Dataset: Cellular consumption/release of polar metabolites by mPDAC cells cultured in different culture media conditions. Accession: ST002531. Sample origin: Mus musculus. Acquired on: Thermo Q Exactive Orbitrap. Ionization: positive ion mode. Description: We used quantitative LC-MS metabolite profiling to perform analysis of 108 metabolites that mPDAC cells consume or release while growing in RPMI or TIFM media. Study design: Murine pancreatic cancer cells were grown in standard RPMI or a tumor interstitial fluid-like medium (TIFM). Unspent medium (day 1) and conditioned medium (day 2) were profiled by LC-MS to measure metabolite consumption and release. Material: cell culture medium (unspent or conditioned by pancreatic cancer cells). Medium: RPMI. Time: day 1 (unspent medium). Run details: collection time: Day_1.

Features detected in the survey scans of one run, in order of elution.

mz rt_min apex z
196.081 14.21 4.6e4 -
156.139 14.23 6.3e4 -
383.218 14.23 5.9e4 -
144.102 14.25 4.9e4 -
452.882 14.29 6.3e4 -
418.894 14.31 5.5e4 -
374.904 14.31 5.2e4 -
240.143 14.33 3.5e5 -
175.140 14.33 1.3e5 -
322.911 14.33 1.1e5 -
157.108 14.33 9.9e4 -
128.954 14.35 5.2e5 -
70.065 14.35 4.3e5 -
310.238 14.35 1.4e5 -
139.051 14.37 7.5e4 -
197.017 14.39 1.3e5 -
279.160 14.39 8.2e4 -
90.042 14.39 4.8e4 -
129.102 14.41 1.3e5 -
74.079 14.43 1.8e5 -
112.087 14.43 1.5e5 -
257.170 14.43 1.3e5 -
287.219 14.45 1.4e5 -
159.113 14.45 9.5e4 -
159.627 14.47 1.9e5 -
360.173 14.47 1.1e5 -
638.276 14.49 3.6e5 -
87.079 14.49 2.3e5 -
257.150 14.49 1.3e5 -
164.067 14.51 2.0e5 -
175.165 14.51 1.7e5 -
181.147 14.53 5.5e5 -
355.369 14.53 3.5e5 -
203.121 14.53 3.3e5 -
181.129 14.53 2.8e5 -
175.068 14.53 2.8e5 -
73.064 14.53 2.4e5 -
175.058 14.55 5.0e5 -
271.423 14.55 1.9e5 -
144.157 14.55 1.8e5 -
